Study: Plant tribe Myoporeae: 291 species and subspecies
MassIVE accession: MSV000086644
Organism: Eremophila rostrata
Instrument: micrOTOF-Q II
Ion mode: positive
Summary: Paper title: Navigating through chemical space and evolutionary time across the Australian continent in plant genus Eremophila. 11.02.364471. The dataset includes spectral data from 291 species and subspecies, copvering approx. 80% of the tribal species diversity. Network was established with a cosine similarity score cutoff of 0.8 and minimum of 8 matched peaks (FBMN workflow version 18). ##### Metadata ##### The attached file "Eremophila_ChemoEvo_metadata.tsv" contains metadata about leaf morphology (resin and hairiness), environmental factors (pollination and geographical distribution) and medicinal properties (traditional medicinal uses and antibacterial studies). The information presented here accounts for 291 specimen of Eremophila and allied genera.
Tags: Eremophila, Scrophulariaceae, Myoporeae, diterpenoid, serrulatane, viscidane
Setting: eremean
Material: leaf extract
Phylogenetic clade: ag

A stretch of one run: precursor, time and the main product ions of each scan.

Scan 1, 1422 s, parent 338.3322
- 83.0851   9999
- 97.0998   5742
- 69.0706   4306
- 100.0768   3728
- 95.0855   3562
- 71.0861   3510
- 111.1143   3286
- 81.0693   2951
- 97.0639   2783
- 111.0794   2617

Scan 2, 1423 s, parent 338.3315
- 69.0707   9999
- 83.0866   9960
- 97.1011   9682
- 111.1157   4973
- 71.0851   4834
- 81.0694   4741
- 114.0922   4509
- 95.0866   4480
- 121.0981   4238
- 100.0757   3960

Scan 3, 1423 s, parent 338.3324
- 83.0851   9999
- 97.1003   6415
- 69.0699   6210
- 95.0846   5004
- 81.0683   4895
- 111.0797   4340
- 109.1006   3718
- 71.0860   3632
- 135.1172   3540
- 111.1161   3510

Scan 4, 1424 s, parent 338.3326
- 83.0846   9999
- 97.1005   8129
- 69.0692   6791
- 71.0846   4838
- 111.1162   4021
- 95.0854   3960
- 114.0901   3896
- 121.0988   3589
- 100.0753   3459
- 81.0691   3091

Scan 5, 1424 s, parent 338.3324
- 83.0843   9999
- 97.1009   7836
- 69.0703   6542
- 95.0850   5385
- 111.1166   5058
- 114.0902   4121
- 81.0700   3845
- 121.1018   3337
- 71.0851   3208
- 100.0756   3098

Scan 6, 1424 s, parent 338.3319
- 83.0842   9999
- 97.1014   8344
- 69.0690   7045
- 95.0856   4482
- 71.0844   4216
- 81.0696   4074
- 114.0907   3769
- 111.1156   3654
- 100.0744   3159
- 97.0641   2998

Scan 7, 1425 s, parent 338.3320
- 83.0844   9999
- 97.1001   6845
- 69.0696   6201
- 95.0852   4743
- 114.0901   3896
- 100.0757   3672
- 81.0690   2988
- 71.0840   2890
- 85.0998   2790
- 111.1144   2389

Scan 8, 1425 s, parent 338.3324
- 83.0852   9999
- 97.1010   9638
- 69.0688   8266
- 111.1172   5952
- 114.0909   5673
- 95.0875   4704
- 100.0760   4668
- 71.0848   4157
- 81.0701   3408
- 135.1163   3203

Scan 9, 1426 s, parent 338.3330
- 83.0844   9999
- 97.1009   7094
- 69.0696   6845
- 95.0850   5722
- 81.0692   5102
- 114.0916   4665
- 71.0853   4331
- 135.1174   3706
- 111.0806   3274
- 100.0751   2920

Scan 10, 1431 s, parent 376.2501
- 302.1822   9999
- 293.1792   6062
- 301.2157   5352
- 292.1938   5197
- 209.2094   4802
- 277.1478   3937

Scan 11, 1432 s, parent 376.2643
- 376.2613   9999
- 292.1973   1677
- 293.1757   1378
- 302.1895   1203
- 209.1174   1121
- 218.1275   648
- 374.2624   627
- 358.2625   617
- 303.1909   525

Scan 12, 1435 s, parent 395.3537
- 376.2575   9999
- 377.2609   7856
- 159.1132   1528
- 378.2623   1487
- 379.2651   718
- 122.1026   605
- 83.0829   595
- 173.1335   585
- 376.4258   574
- 215.2047   564

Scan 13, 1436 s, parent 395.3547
- 376.2551   9999
- 377.2585   8935
- 147.1139   1481
- 189.1585   960
- 85.0996   864
- 133.0986   828
- 107.0815   696
- 109.1017   669
- 145.1021   661
- 97.0990   652

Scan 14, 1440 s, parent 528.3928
- 233.1535   9999
- 215.1426   9589
- 135.1152   5532
- 123.1160   4506
- 121.1007   3733
- 187.1478   2695
- 234.1522   2331
- 137.0609   1971
- 111.0437   1509
- 159.1172   1437

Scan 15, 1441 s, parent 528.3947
- 233.1520   9999
- 215.1416   9779
- 121.1008   5312
- 135.1162   4599
- 123.1162   4121
- 216.1425   2092
- 137.0585   1947
- 187.1478   1935
- 234.1554   1833
- 173.0953   1784

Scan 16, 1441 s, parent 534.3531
- 255.1365   9999
- 534.3583   3518
- 256.1399   2280
- 260.2227   645
- 219.1577   458

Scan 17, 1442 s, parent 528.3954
- 215.1425   9999
- 233.1533   8603
- 135.1162   5102
- 121.1013   4899
- 123.1172   3357
- 187.1465   2208
- 159.1123   2021
- 137.0594   1910
- 216.1459   1694
- 234.1578   1423

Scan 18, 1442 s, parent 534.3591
- 255.1369   9999
- 534.3663   4183
- 256.1417   1340
- 301.2232   681
- 133.1235   475
- 163.1008   475
- 217.1535   439

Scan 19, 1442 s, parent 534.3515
- 255.1342   9999
- 256.1364   2586

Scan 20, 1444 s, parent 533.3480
- 255.1358   9999
- 256.1393   1544
- 107.0821   1244
- 217.1518   912
- 91.0491   692
- 301.2204   662
- 161.1255   552
- 97.1068   542
- 121.1085   542
- 131.0809   511

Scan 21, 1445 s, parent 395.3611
- 376.2588   9999
- 377.2605   9384
- 81.0701   1260
- 145.0973   1209
- 395.3668   942
- 159.1183   840
- 133.0999   615
- 201.1663   604
- 86.1134   564
- 147.1155   553

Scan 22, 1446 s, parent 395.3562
- 376.2582   9999
- 377.2583   6528
- 378.2655   738
- 133.1035   638
- 173.1369   638
- 81.0681   604
- 217.2226   512
- 71.0781   478
- 325.3101   478
- 177.1631   470

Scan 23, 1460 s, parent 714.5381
- 534.4871   9999
- 696.5334   6957
- 516.4750   6562
- 697.5373   4001
- 535.4915   3449
- 262.2562   3039
- 696.6328   2600
- 517.4855   2221
- 518.4873   1525
- 698.5690   1146

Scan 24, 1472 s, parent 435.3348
- 179.1058   9999
- 161.0962   2661
- 133.1014   1880
- 180.1057   1880
- 135.1163   1835
- 107.0850   1699
- 162.1034   1562
- 93.0719   1324
- 137.0977   1008
- 121.0638   929

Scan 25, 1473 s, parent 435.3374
- 179.1077   9999
- 133.0990   2246
- 107.0836   1734
- 180.1077   1534
- 161.0972   1470
- 180.1393   1123
- 135.1159   740
- 105.0652   721
- 93.0723   584
- 197.1167   566

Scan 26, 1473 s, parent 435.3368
- 179.1052   9999
- 161.0925   2030
- 133.1000   1910
- 180.1109   1640
- 107.0821   1560
- 135.1154   1329
- 93.0692   979
- 137.0593   732
- 151.1094   716
- 121.0715   518

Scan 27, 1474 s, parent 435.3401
- 179.1051   9999
- 161.0957   2715
- 107.0835   1739
- 180.1067   1341
- 133.1016   1213
- 135.1186   1072
- 121.0648   763
- 257.2410   642
- 136.1174   610
- 137.0967   603

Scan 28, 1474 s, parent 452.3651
- 179.1058   9999
- 161.0966   2470
- 180.1102   1867
- 135.1169   1192
- 197.1228   705
- 107.0857   647
- 257.2504   610
- 121.0593   545
- 435.3416   509
- 137.1335   501

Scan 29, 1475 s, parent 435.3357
- 179.1069   9999
- 161.0950   2394
- 107.0838   2224
- 133.0992   2107
- 180.1135   1468
- 135.1186   1422
- 197.1160   954
- 93.0688   848
- 162.1021   655
- 179.1794   527

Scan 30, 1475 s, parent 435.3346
- 179.1055   9999
- 161.0949   2531
- 133.1012   1421
- 135.1158   1415
- 107.0896   1285
- 180.1119   1150
- 197.1165   969
- 93.0690   846
- 134.1042   795
- 109.0967   730

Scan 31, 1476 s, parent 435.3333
- 179.1073   9999
- 161.0974   2234
- 133.1003   1221
- 107.0842   974
- 93.0704   967
- 135.1167   935
- 197.1097   812
- 180.1130   785
- 121.0627   753
- 137.0906   442

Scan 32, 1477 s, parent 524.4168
- 217.1583   9999
- 161.0927   2286
- 159.1149   1611
- 189.1614   1581
- 199.1468   1360
- 157.0991   1249
- 135.0849   1178
- 109.0610   1138
- 251.1595   1047
- 117.0715   1037

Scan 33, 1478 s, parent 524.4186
- 217.1568   9999
- 218.1629   2356
- 199.1466   2168
- 159.1142   2008
- 109.1029   1621
- 157.0974   1621
- 121.0992   1244
- 161.0933   1046
- 107.0828   1008
- 133.0988   989

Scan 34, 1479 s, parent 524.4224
- 217.1571   9999
- 161.0946   1772
- 159.1143   1754
- 218.1588   1662
- 133.0967   1616
- 199.1471   1570
- 131.0868   1477
- 251.1677   1431
- 189.1609   1422
- 109.1039   1256

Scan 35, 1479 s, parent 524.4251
- 217.1585   9999
- 199.1432   2462
- 218.1587   2263
- 159.1175   2215
- 251.1649   1761
- 105.0704   1562
- 81.0676   1505
- 161.0950   1373
- 133.1005   1260
- 157.1023   1155

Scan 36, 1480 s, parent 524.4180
- 217.1566   9999
- 199.1474   2291
- 251.1653   2023
- 107.0842   1971
- 81.0684   1950
- 218.1643   1919
- 133.1023   1795
- 159.1195   1517
- 109.1007   1218
- 157.0990   1135

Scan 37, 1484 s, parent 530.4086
- 215.1418   9999
- 233.1574   7040
- 135.1158   4863
- 123.1160   3957
- 121.1011   2697
- 234.1548   1936
- 216.1432   1676
- 137.0605   1573
- 119.0848   1487
- 111.0428   1409

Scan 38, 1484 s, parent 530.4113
- 215.1434   9999
- 233.1519   9179
- 135.1164   4538
- 121.1005   3977
- 123.1179   3286
- 95.0854   1874
- 187.1483   1837
- 159.1129   1566
- 216.1469   1504
- 107.0846   1498

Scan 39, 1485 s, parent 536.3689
- 255.1367   9999
- 256.1368   2451
- 96.0914   613
- 249.1424   579
- 292.0600   428
- 121.0981   420

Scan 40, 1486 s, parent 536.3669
- 255.1319   9999
- 536.3733   3499
- 256.1411   1462
- 249.1447   930
- 161.1102   784
- 145.1008   585
- 93.0692   533

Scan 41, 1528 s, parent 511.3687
- 255.1359   9999
- 511.3730   6122
- 256.1378   1859
- 274.1254   482

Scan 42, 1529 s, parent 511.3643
- 255.1351   9999
- 256.1368   1853

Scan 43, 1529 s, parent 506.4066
- 215.1428   9999
- 233.1503   7978
- 121.1002   4228
- 135.1167   3735
- 123.1160   3515
- 187.1480   1446
- 137.0601   1371
- 81.0705   1329
- 173.0954   1308
- 107.0855   1233

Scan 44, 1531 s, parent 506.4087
- 215.1432   9999
- 233.1517   9062
- 135.1169   5522
- 121.1008   5463
- 123.1156   5356
- 137.0580   3452
- 216.1469   2132
- 107.0826   2124
- 187.1481   2124
- 159.0787   1836

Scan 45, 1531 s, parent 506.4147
- 215.1432   9999
- 233.1531   9267
- 121.1021   4609
- 135.1177   4384
- 187.1454   3808
- 123.1178   3459
- 111.0406   1799
- 137.0600   1283
- 159.1139   1164
- 119.0849   1098

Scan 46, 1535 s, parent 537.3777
- 255.1339   9999
- 256.1373   2261
- 257.1696   1094
- 137.0768   551
- 521.8749   460

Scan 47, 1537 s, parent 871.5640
- 871.5644   9999
- 592.3449   514

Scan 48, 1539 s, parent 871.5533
- 871.5638   9999
- 593.2942   512

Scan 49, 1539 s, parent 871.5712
- 871.5684   9999
- 592.2601   379

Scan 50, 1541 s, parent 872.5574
- 872.5677   9999
- 593.2806   841
- 533.2665   788
- 593.4037   736
- 81.0741   612

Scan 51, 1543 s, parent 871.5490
- 263.2282   9999
- 792.5572   7779
- 534.3113   7223
- 783.6039   6942

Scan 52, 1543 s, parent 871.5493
- 593.2618   9999
- 519.3127   6921
- 540.5842   6536

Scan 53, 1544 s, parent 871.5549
- 593.3148   9999
- 594.3270   5096
- 809.6420   4903

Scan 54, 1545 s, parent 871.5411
- 593.2740   9999
- 534.2781   4358
- 548.0356   3573

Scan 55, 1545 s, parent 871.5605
- 871.5712   9999
- 593.2792   515
- 299.2040   327
- 285.1017   301
- 593.3354   281
- 581.5365   276
- 594.2907   276
- 534.2950   260

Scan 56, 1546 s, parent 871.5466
- 593.2817   9999
- 593.3548   4032
- 519.2872   2100

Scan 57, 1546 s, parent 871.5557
- 871.5682   9999
- 593.2854   1028
- 157.0955   317
- 592.2802   278

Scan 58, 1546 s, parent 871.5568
- 871.5673   9999
- 851.0396   285
- 749.5068   275
- 869.7088   260

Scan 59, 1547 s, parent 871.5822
- 871.5701   9999
- 593.2831   883

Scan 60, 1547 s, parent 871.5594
- 871.5704   9999
- 593.2834   550
- 533.2676   385
- 594.2994   253

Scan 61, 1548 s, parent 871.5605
- 871.5683   9999
- 593.2595   607
- 592.2321   264

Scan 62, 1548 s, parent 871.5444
- 593.2682   9999
- 592.2599   8902
- 811.6354   6985
- 409.2691   6846

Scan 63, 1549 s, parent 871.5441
- 593.2628   9999
- 593.3292   8608
- 288.2061   8227

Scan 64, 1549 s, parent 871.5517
- 593.2653   9999
- 533.2560   7655
- 594.2535   6428
- 730.4932   5510
- 215.1740   5000

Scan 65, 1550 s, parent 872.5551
- 872.5637   9999
- 594.2654   769
- 593.2959   638
- 414.8785   413
- 870.4177   399

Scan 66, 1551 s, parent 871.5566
- 593.2616   9999
- 329.1476   8566
- 594.2740   7427

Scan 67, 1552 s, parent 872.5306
- 593.2744   9999
- 641.8839   4787
- 696.3666   4617
- 546.8288   4358
- 595.3380   4273

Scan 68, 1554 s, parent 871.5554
- 593.2661   9999
- 533.2548   9142
- 396.4815   6950
- 534.3224   6097

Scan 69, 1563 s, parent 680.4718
- 663.4528   9999
- 664.4457   4636
- 607.3912   4282
- 608.3817   1626
- 551.3205   909
- 665.5010   778
- 664.6507   717
- 609.3898   616
- 609.4687   566

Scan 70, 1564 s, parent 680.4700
- 663.4468   9999
- 664.4598   3869
- 607.3893   2583
- 608.4013   1822
- 665.4853   984
- 551.3400   972
- 552.3409   401

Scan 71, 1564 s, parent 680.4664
- 663.4462   9999
- 664.4464   5229
- 607.3853   4052
- 608.3940   1774
- 551.3389   1431
- 665.4656   1416

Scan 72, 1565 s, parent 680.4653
- 663.4533   9999
- 664.4514   6010
- 607.3824   4104
- 608.4111   1640
- 665.4881   1010
- 551.3278   995
- 495.2642   989
- 665.4495   867
- 495.3306   423

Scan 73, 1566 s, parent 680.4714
- 663.4505   9999
- 664.4480   6181
- 607.3827   3891
- 665.4612   1421
- 608.3861   1083
- 551.3293   1048
- 608.4648   859
- 552.3297   616
- 656.0773   548
- 551.4121   433

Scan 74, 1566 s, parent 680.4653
- 663.4501   9999
- 664.4605   3825
- 607.3918   3005
- 663.5901   1682
- 608.3997   1063
- 665.4606   605
- 551.3278   580
- 609.3962   428

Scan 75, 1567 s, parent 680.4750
- 663.4533   9999
- 664.4514   4392
- 607.3798   3742
- 551.3230   1081
- 608.3863   944
- 665.4400   559
- 665.5138   432

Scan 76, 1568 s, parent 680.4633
- 663.4495   9999
- 664.4547   4953
- 607.3884   4096
- 608.4015   1566
- 551.3174   1522
- 663.6550   764
- 665.4633   764
- 664.5943   646
